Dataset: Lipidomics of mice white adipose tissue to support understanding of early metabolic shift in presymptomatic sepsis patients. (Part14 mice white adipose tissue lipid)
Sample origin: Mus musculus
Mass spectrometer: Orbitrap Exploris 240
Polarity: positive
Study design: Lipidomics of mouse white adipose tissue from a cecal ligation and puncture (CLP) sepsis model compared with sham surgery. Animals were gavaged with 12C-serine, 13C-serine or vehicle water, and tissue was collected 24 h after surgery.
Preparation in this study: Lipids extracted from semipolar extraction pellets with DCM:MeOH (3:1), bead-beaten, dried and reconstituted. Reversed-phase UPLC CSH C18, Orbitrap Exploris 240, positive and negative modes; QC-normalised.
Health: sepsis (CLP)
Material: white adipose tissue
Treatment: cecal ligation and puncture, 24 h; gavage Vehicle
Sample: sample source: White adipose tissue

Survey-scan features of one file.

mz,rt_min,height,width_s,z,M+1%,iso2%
648.520,5.44,1.3e6,8,1,53,-
672.520,5.44,1.1e6,6,1,49,-
544.473,5.45,1.5e6,8,1,34,-
383.331,5.45,1.2e6,5,1,37,-
597.412,5.46,1.0e6,6,1,40,19
613.387,5.46,7.1e5,6,1,44,-
552.426,5.46,7.0e5,6,1,34,-
592.457,5.47,4.8e6,6,1,40,-
620.489,5.47,1.6e6,6,1,39,-
237.185,5.47,8.5e5,6,-,-,-
449.399,5.49,1.8e6,6,1,36,-
634.504,5.49,9.5e5,7,1,43,-
411.383,5.50,2.4e6,5,1,34,-
632.525,5.50,2.3e6,5,1,45,21
666.567,5.50,1.0e6,7,1,43,-
859.533,5.51,6.9e6,6,1,50,15
604.494,5.51,6.7e6,5,1,39,12
599.504,5.51,4.7e6,6,1,40,11
609.449,5.51,3.5e6,5,1,41,-
743.541,5.51,3.4e6,7,1,26,7
756.546,5.51,2.9e6,8,1,26,-
881.515,5.51,2.4e6,6,1,46,13
361.274,5.51,2.0e6,5,1,22,-
660.556,5.51,1.9e6,5,1,46,13
475.415,5.51,1.4e6,5,1,32,-
897.481,5.51,1.3e6,6,1,47,18
625.422,5.51,1.0e6,5,1,48,17
646.542,5.51,8.9e5,5,1,46,19
587.467,5.51,8.0e5,5,1,36,-
484.473,5.51,8.0e5,6,1,33,-
880.584,5.51,7.3e5,7,-,-,-
837.621,5.51,7.3e5,6,1,48,24
494.457,5.52,2.6e6,8,1,33,-
512.468,5.52,1.1e6,6,1,36,-
638.535,5.53,1.2e6,18,1,49,-
559.397,5.54,2.3e6,7,1,33,-
776.557,5.54,1.7e6,10,1,47,13
814.596,5.54,1.5e6,8,1,59,12
818.242,5.54,1.1e6,5,1,72,60
738.565,5.54,1.0e6,4,1,48,-
582.473,5.55,4.1e6,7,1,39,-
207.174,5.55,7.1e5,7,-,-,-
575.371,5.56,1.6e6,7,1,43,-
790.212,5.56,1.4e6,7,1,69,65
517.903,5.57,2.1e6,7,2,65,-
425.399,5.57,1.7e6,12,-,-,-
606.450,5.57,1.5e6,8,1,38,12
423.383,5.57,1.4e6,10,1,33,-
459.381,5.57,1.2e6,7,1,40,-
1034.798,5.57,7.3e5,5,1,73,-
714.505,5.59,1.1e6,3,1,42,-
367.321,5.59,8.8e5,14,-,-,-
676.526,5.61,2.4e6,22,-,-,-
716.465,5.61,1.6e6,7,1,46,-
383.352,5.61,1.5e6,5,1,25,-
443.373,5.61,1.2e6,5,1,23,50
465.355,5.61,1.1e6,5,1,37,-
701.561,5.62,2.7e6,7,1,44,14
341.305,5.62,2.2e6,5,1,28,-
768.494,5.62,1.7e6,7,1,39,-
726.570,5.62,1.7e6,5,1,56,20
1424.012,5.62,1.7e6,5,1,73,44
570.474,5.62,1.6e6,7,1,53,-
1387.955,5.62,1.1e6,5,1,84,44
471.381,5.62,1.0e6,5,1,36,-
675.461,5.62,8.4e5,5,1,56,-
644.465,5.63,6.5e6,11,1,44,11
466.425,5.63,4.2e6,5,1,32,-
211.206,5.63,3.0e6,6,1,14,-
734.498,5.63,1.9e6,7,1,44,-
677.561,5.63,1.4e6,6,1,68,22
698.536,5.63,1.2e6,6,1,53,-
1460.071,5.63,1.2e6,5,1,80,37
707.540,5.63,7.1e5,7,-,-,-
368.339,5.64,2.5e6,7,1,16,-
522.488,5.64,2.1e6,5,1,32,-
726.541,5.64,1.8e6,8,1,45,-
485.397,5.64,1.7e6,6,1,14,-
381.336,5.64,1.3e6,9,1,34,-
544.473,5.64,1.1e6,4,1,41,-
638.499,5.64,1.0e6,9,1,40,-
630.510,5.64,7.9e5,5,1,44,-
642.509,5.64,7.1e5,7,-,-,-
536.504,5.65,4.3e6,5,1,43,-
463.415,5.65,2.1e6,6,1,40,-
618.449,5.65,9.4e5,6,-,-,-
508.473,5.66,4.0e6,6,1,37,-
912.196,5.66,2.4e6,7,-,-,-
913.198,5.66,2.4e6,5,1,80,52
928.590,5.66,1.8e6,4,1,59,-
758.569,5.66,1.7e6,5,1,44,26
930.604,5.66,1.2e6,5,1,39,-
923.498,5.66,1.1e6,6,1,40,-
506.457,5.66,1.1e6,5,1,29,-
662.510,5.66,8.9e5,7,-,-,-
700.528,5.67,4.0e6,9,1,40,-
818.570,5.67,2.6e6,5,1,48,14
907.531,5.67,1.9e6,7,1,60,19
743.572,5.67,1.9e6,4,1,51,27
492.441,5.67,1.7e6,8,1,40,-
486.416,5.67,1.4e6,11,1,41,-
968.259,5.67,1.0e6,5,-,-,-
969.259,5.67,1.0e6,5,1,64,39
656.465,5.67,1.0e6,5,1,45,-
469.389,5.67,8.7e5,10,-,-,-
484.473,5.67,8.1e5,6,-,-,-
856.585,5.68,5.0e6,5,1,54,17
202.078,5.68,4.3e6,14,-,-,-
852.557,5.68,3.3e6,8,1,48,-
411.383,5.68,1.4e6,7,-,-,-
479.446,5.68,1.3e6,5,-,-,-
808.584,5.68,1.3e6,5,1,56,-
693.525,5.68,1.0e6,7,-,-,-
835.534,5.68,9.4e5,5,1,43,-
720.496,5.69,5.4e6,7,1,46,20
762.506,5.69,3.9e6,4,1,54,15
698.500,5.69,1.5e6,5,1,39,-
203.086,5.69,1.1e6,14,-,-,-
802.536,5.70,3.6e6,7,1,57,-
664.551,5.70,1.9e6,7,1,54,-
818.511,5.70,7.9e5,7,1,50,-
608.489,5.71,4.1e6,5,1,36,-
692.522,5.71,2.3e6,9,-,-,-
454.426,5.71,1.6e6,7,-,-,-
750.544,5.73,2.1e6,24,1,46,-
812.523,5.73,8.8e5,7,-,-,-
784.524,5.74,2.0e6,7,1,51,-
636.520,5.74,1.9e6,7,1,42,-
299.222,5.74,1.3e6,6,1,20,-
677.529,5.74,1.0e6,19,-,-,-
594.473,5.74,9.6e5,6,1,51,-
742.245,5.75,2.9e6,5,1,69,47
437.399,5.75,1.8e6,13,1,38,-
836.199,5.75,1.8e6,5,1,83,68
632.465,5.75,1.5e6,8,1,41,-
708.553,5.75,1.5e6,12,1,55,-
666.566,5.76,9.5e5,9,-,-,-
764.583,5.78,3.7e6,8,1,53,16
442.426,5.78,1.1e6,9,1,34,-
463.415,5.79,2.1e6,8,-,-,-
732.498,5.79,1.7e6,14,1,48,-
445.404,5.79,8.5e5,9,-,-,-
589.444,5.79,7.5e5,5,1,31,-
508.473,5.80,2.9e6,6,1,35,-
501.371,5.80,1.1e6,7,1,32,-
480.441,5.81,6.9e6,5,1,35,-
485.397,5.81,2.3e6,7,1,31,-
536.504,5.81,2.2e6,7,1,38,9
629.475,5.81,7.3e5,7,1,47,-
689.560,5.82,5.6e6,7,1,46,14
912.197,5.82,4.7e6,6,1,76,65
968.260,5.82,1.6e6,6,1,86,80
522.488,5.82,1.6e6,7,1,39,-
225.221,5.82,1.6e6,9,1,17,-
433.404,5.82,1.1e6,12,-,-,-
570.474,5.83,1.1e6,7,1,48,-
940.229,5.83,1.1e6,5,1,71,72
510.488,5.83,9.8e5,15,1,34,-
405.373,5.84,3.7e6,5,1,30,-
482.422,5.84,1.3e6,6,1,41,-
510.453,5.84,1.1e6,5,1,35,-
648.520,5.84,1.1e6,6,1,52,-
487.376,5.84,9.3e5,6,1,35,-
772.549,5.84,9.0e5,7,1,61,-
677.475,5.84,8.8e5,5,1,42,-
653.476,5.84,8.0e5,5,1,39,-
496.473,5.84,7.2e5,14,1,37,-
672.519,5.86,1.8e6,9,1,50,-
538.483,5.86,1.2e6,5,1,32,-
459.381,5.86,8.2e5,9,1,34,-
702.541,5.87,2.0e6,13,1,48,-
601.444,5.87,8.1e5,6,1,49,-
864.561,5.87,7.2e5,7,1,46,-
670.480,5.88,3.9e6,7,1,41,11
371.101,5.88,1.5e6,6,1,32,21
636.520,5.88,1.4e6,20,-,-,-
556.530,5.89,4.6e6,7,1,39,7
1015.888,5.89,9.0e5,5,1,80,25
555.510,5.89,7.7e5,6,1,52,19
514.483,5.90,6.7e6,6,1,35,6
580.457,5.90,6.2e6,7,1,35,-
535.412,5.90,5.4e6,7,1,32,10
497.457,5.90,3.9e6,6,1,35,7
461.436,5.91,3.0e6,6,1,35,7
451.415,5.91,1.3e6,6,1,36,-
869.555,5.91,1.3e6,6,1,49,14
540.499,5.91,1.3e6,4,-,-,-
541.496,5.91,8.0e5,6,-,-,-
886.582,5.91,7.8e5,6,1,57,-
528.498,5.91,7.8e5,5,1,42,-
734.570,5.92,1.2e6,9,1,42,17
748.549,5.92,1.0e6,7,1,42,-
459.420,5.92,1.0e6,10,1,39,-
700.527,5.94,4.1e6,9,1,44,-
675.460,5.94,2.8e6,5,1,45,-
752.558,5.94,2.4e6,9,1,40,-
698.536,5.94,2.0e6,6,1,47,-
471.381,5.94,9.8e5,7,1,33,-
788.559,5.95,5.4e6,15,-,-,-
762.180,5.95,5.0e6,6,1,69,56
